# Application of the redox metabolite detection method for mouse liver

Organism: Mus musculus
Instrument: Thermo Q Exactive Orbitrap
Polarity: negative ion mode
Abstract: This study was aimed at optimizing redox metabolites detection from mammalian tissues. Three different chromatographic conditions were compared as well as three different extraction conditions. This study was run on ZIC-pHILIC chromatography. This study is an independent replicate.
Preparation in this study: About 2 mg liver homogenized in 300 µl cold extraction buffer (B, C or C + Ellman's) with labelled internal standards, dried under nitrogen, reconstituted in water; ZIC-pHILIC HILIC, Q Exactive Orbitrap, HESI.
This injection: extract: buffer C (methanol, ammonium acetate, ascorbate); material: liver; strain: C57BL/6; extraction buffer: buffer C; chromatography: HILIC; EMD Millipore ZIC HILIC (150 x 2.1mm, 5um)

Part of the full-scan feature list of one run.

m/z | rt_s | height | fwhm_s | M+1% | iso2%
864.187 | 289 | 2.4e4 | 9 | - | -
446.996 | 289 | 2.1e4 | 17 | - | -
541.222 | 290 | 2.7e4 | 18 | - | -
555.239 | 290 | 8.9e4 | 20 | 35 | -
280.042 | 290 | 3.7e4 | 20 | - | -
306.040 | 290 | 3.5e4 | 20 | - | -
510.221 | 290 | 2.6e4 | 23 | - | -
159.103 | 290 | 2.2e4 | 15 | - | -
509.114 | 292 | 8.9e4 | 15 | - | -
409.145 | 292 | 6.8e4 | 17 | - | -
537.247 | 292 | 6.6e4 | 18 | - | -
411.110 | 292 | 6.3e4 | 26 | 11 | -
196.011 | 292 | 5.8e4 | 153 | - | -
111.016 | 292 | 4.3e4 | 8 | - | -
200.057 | 292 | 4.0e4 | 18 | - | -
180.034 | 292 | 3.9e4 | 53 | - | -
309.034 | 292 | 3.4e4 | 20 | - | -
93.019 | 292 | 3.0e4 | 11 | - | -
125.024 | 292 | 2.8e4 | 45 | - | -
221.182 | 292 | 2.7e4 | 8 | - | -
94.977 | 292 | 2.4e4 | 11 | - | -
201.077 | 292 | 2.1e4 | 8 | - | -
147.045 | 293 | 1.2e5 | 15 | - | -
114.936 | 293 | 7.2e4 | 9 | - | -
411.124 | 293 | 4.0e4 | 18 | - | -
140.035 | 293 | 3.6e4 | 20 | - | -
583.270 | 294 | 5.5e4 | 20 | - | -
553.077 | 294 | 2.6e4 | 11 | - | -
418.169 | 294 | 2.5e4 | 15 | - | -
510.117 | 294 | 2.1e4 | 11 | - | -
281.018 | 295 | 1.1e5 | 21 | - | -
509.218 | 295 | 1.0e5 | 20 | - | -
175.013 | 295 | 4.5e4 | 21 | - | -
192.023 | 295 | 4.5e4 | 30 | - | -
327.045 | 295 | 4.5e4 | 21 | - | -
386.983 | 295 | 4.5e4 | 20 | - | -
152.035 | 295 | 3.9e4 | 33 | - | -
107.934 | 295 | 3.2e4 | 14 | - | -
179.056 | 295 | 2.7e4 | 11 | - | -
443.075 | 295 | 2.5e4 | 17 | - | -
96.009 | 295 | 2.5e4 | 89 | - | -
137.987 | 295 | 2.2e4 | 9 | - | -
495.117 | 296 | 4.7e4 | 12 | 30 | -
569.255 | 296 | 1.1e5 | 20 | 26 | -
111.016 | 296 | 4.5e4 | 11 | - | -
255.032 | 296 | 4.5e4 | 6 | - | -
111.024 | 296 | 4.2e4 | 12 | - | -
111.023 | 296 | 3.6e4 | 15 | - | -
411.002 | 296 | 2.7e4 | 14 | - | -
125.900 | 296 | 2.6e4 | 14 | - | -
199.134 | 296 | 2.4e4 | 29 | - | -
144.067 | 296 | 2.2e4 | 15 | - | -
525.087 | 296 | 2.1e4 | 12 | - | -
281.036 | 298 | 1.4e5 | 18 | - | -
154.051 | 298 | 1.4e5 | 29 | - | -
494.108 | 298 | 1.2e5 | 11 | - | -
371.009 | 298 | 9.6e4 | 21 | - | -
189.004 | 298 | 6.4e4 | 23 | - | -
531.096 | 298 | 6.0e4 | 18 | - | -
435.090 | 298 | 5.9e4 | 13 | - | -
344.036 | 298 | 5.0e4 | 26 | - | -
241.048 | 298 | 3.3e4 | 8 | - | -
365.047 | 298 | 3.2e4 | 21 | - | -
182.989 | 298 | 2.7e4 | 24 | - | -
171.052 | 298 | 2.7e4 | 17 | - | -
253.144 | 298 | 2.5e4 | 5 | - | -
547.069 | 298 | 2.1e4 | 17 | - | -
369.018 | 298 | 2.0e4 | 15 | - | -
321.011 | 299 | 6.3e4 | 21 | - | -
425.014 | 299 | 4.4e4 | 18 | - | -
254.046 | 299 | 3.4e4 | 12 | - | -
481.194 | 299 | 3.0e4 | 18 | 43 | -
170.997 | 299 | 2.7e4 | 18 | - | -
174.017 | 299 | 2.3e4 | 20 | - | -
112.040 | 299 | 2.2e4 | 14 | - | -
299.020 | 299 | 2.2e4 | 21 | - | -
197.155 | 299 | 2.1e4 | 8 | - | -
307.062 | 301 | 8.1e4 | 23 | - | -
381.007 | 301 | 3.4e4 | 17 | - | -
97.030 | 301 | 2.3e4 | 14 | - | -
130.087 | 301 | 2.3e4 | 38 | - | -
157.051 | 301 | 2.2e4 | 14 | - | -
211.134 | 301 | 2.1e4 | 9 | - | -
201.058 | 302 | 9.2e4 | 12 | - | -
89.020 | 302 | 7.2e4 | 12 | - | -
93.019 | 302 | 4.1e4 | 18 | - | -
448.579 | 302 | 3.7e4 | 8 | - | -
111.045 | 302 | 3.4e4 | 156 | - | -
145.014 | 302 | 3.4e4 | 6 | - | -
223.134 | 302 | 2.5e4 | 12 | - | -
440.081 | 302 | 2.5e4 | 5 | - | -
339.327 | 302 | 2.4e4 | 5 | - | -
217.053 | 302 | 2.2e4 | 8 | - | -
340.084 | 303 | 3.6e4 | 8 | - | -
245.078 | 303 | 2.2e4 | 12 | - | -
341.080 | 304 | 1.5e5 | 9 | - | -
137.967 | 304 | 6.5e4 | 131 | - | -
333.094 | 304 | 6.3e4 | 9 | 24 | -
379.101 | 304 | 5.8e4 | 12 | - | -
245.030 | 304 | 5.8e4 | 17 | - | -
324.094 | 304 | 5.5e4 | 13 | - | -
89.013 | 304 | 4.8e4 | 5 | - | -
244.985 | 304 | 4.4e4 | 12 | - | -
232.028 | 304 | 3.7e4 | 20 | - | -
401.083 | 304 | 3.6e4 | 14 | - | -
203.104 | 304 | 3.5e4 | 11 | - | -
200.061 | 304 | 3.4e4 | 6 | - | -
236.105 | 304 | 2.9e4 | 4 | - | -
276.932 | 304 | 2.1e4 | 8 | - | -
96.977 | 305 | 1.2e5 | 48 | - | -
89.046 | 305 | 5.8e4 | 11 | - | -
89.015 | 305 | 5.1e4 | 11 | - | -
127.040 | 305 | 4.4e4 | 29 | - | -
232.925 | 305 | 3.9e4 | 8 | - | -
255.032 | 305 | 3.7e4 | 4 | - | -
423.065 | 305 | 3.6e4 | 6 | - | -
96.970 | 305 | 3.3e4 | 20 | - | -
116.035 | 305 | 3.2e4 | 20 | - | -
236.096 | 305 | 2.0e4 | 6 | - | -
320.092 | 306 | 4.8e4 | 24 | - | -
89.002 | 307 | 8.8e4 | 11 | - | -
294.994 | 307 | 4.1e4 | 12 | - | -
187.098 | 307 | 3.8e4 | 159 | - | -
96.985 | 307 | 3.7e4 | 140 | - | -
89.011 | 307 | 3.0e4 | 10 | - | -
149.010 | 307 | 2.8e4 | 12 | - | -
166.015 | 307 | 2.5e4 | 9 | - | -
194.906 | 307 | 2.4e4 | 12 | - | -
328.046 | 307 | 2.3e4 | 20 | - | -
236.979 | 307 | 2.3e4 | 8 | - | -
310.878 | 308 | 2.4e4 | 17 | - | -
114.936 | 308 | 6.9e4 | 32 | - | -
431.587 | 308 | 6.7e4 | 46 | - | -
112.040 | 308 | 3.1e4 | 6 | - | -
123.009 | 308 | 2.3e4 | 20 | - | -
123.056 | 308 | 2.2e4 | 11 | - | -
249.171 | 308 | 2.1e4 | 11 | - | -
222.011 | 310 | 4.0e4 | 7 | - | -
199.098 | 310 | 4.0e4 | 131 | - | -
150.002 | 310 | 3.6e4 | 182 | - | -
251.165 | 310 | 2.6e4 | 4 | - | -
263.041 | 310 | 2.5e4 | 27 | - | -
122.968 | 311 | 1.2e5 | 155 | - | -
89.002 | 311 | 1.0e5 | 7 | - | -
394.966 | 311 | 7.6e4 | 3 | - | -
192.998 | 311 | 6.6e4 | 32 | - | -
244.906 | 311 | 5.1e4 | 21 | - | -
114.024 | 311 | 4.5e4 | 12 | - | -
169.098 | 311 | 3.7e4 | 72 | - | -
251.096 | 311 | 2.7e4 | 8 | - | -
253.145 | 311 | 2.6e4 | 3 | - | -
223.077 | 311 | 2.5e4 | 10 | - | -
276.932 | 311 | 2.4e4 | 7 | - | -
173.082 | 311 | 2.3e4 | 9 | - | -
187.061 | 311 | 2.2e4 | 17 | - | -
236.106 | 311 | 2.1e4 | 4 | - | -
318.944 | 311 | 2.1e4 | 12 | - | -
189.058 | 313 | 1.8e5 | 19 | - | -
254.698 | 313 | 1.6e5 | 10 | - | -
160.062 | 313 | 8.8e4 | 39 | - | -
136.028 | 313 | 4.8e4 | 12 | - | -
136.040 | 313 | 3.9e4 | 13 | - | -
220.936 | 313 | 3.6e4 | 7 | - | -
141.056 | 313 | 2.7e4 | 23 | - | -
72.993 | 313 | 2.7e4 | 7 | - | -
292.192 | 313 | 2.6e4 | 6 | - | -
294.135 | 313 | 2.3e4 | 9 | - | -
265.164 | 313 | 2.3e4 | 4 | - | -
432.089 | 313 | 2.3e4 | 26 | - | -
260.929 | 313 | 2.2e4 | 3 | - | -
197.006 | 314 | 1.7e5 | 23 | - | -
258.921 | 314 | 8.1e4 | 18 | - | -
172.987 | 314 | 4.7e4 | 21 | - | -
236.998 | 314 | 3.8e4 | 19 | - | -
93.001 | 314 | 3.8e4 | 7 | - | -
182.010 | 314 | 3.0e4 | 10 | - | -
149.010 | 314 | 2.6e4 | 7 | - | -
687.148 | 314 | 2.1e4 | 44 | - | -
71.014 | 316 | 1.5e5 | 32 | - | -
89.033 | 316 | 1.1e5 | 20 | - | -
262.977 | 316 | 6.5e4 | 7 | - | -
331.000 | 316 | 2.8e4 | 4 | - | -
267.144 | 316 | 2.1e4 | 6 | - | -
343.069 | 317 | 5.9e4 | 3 | - | -
278.951 | 317 | 4.5e4 | 5 | - | -
315.034 | 317 | 3.8e4 | 15 | - | -
169.992 | 317 | 3.2e4 | 9 | - | -
143.035 | 317 | 3.0e4 | 44 | - | -
192.023 | 317 | 2.9e4 | 7 | - | -
253.144 | 317 | 2.7e4 | 6 | - | -
221.182 | 317 | 2.7e4 | 5 | - | -
155.071 | 317 | 2.7e4 | 9 | - | -
377.008 | 317 | 2.3e4 | 4 | - | -
293.052 | 318 | 7.5e4 | 15 | 5 | -
337.016 | 318 | 3.4e4 | 15 | - | -
397.226 | 318 | 2.5e4 | 13 | - | -
288.986 | 319 | 7.7e4 | 12 | - | -
302.970 | 319 | 4.3e4 | 15 | - | -
151.076 | 319 | 3.7e4 | 6 | - | -
251.004 | 319 | 3.4e4 | 9 | - | -
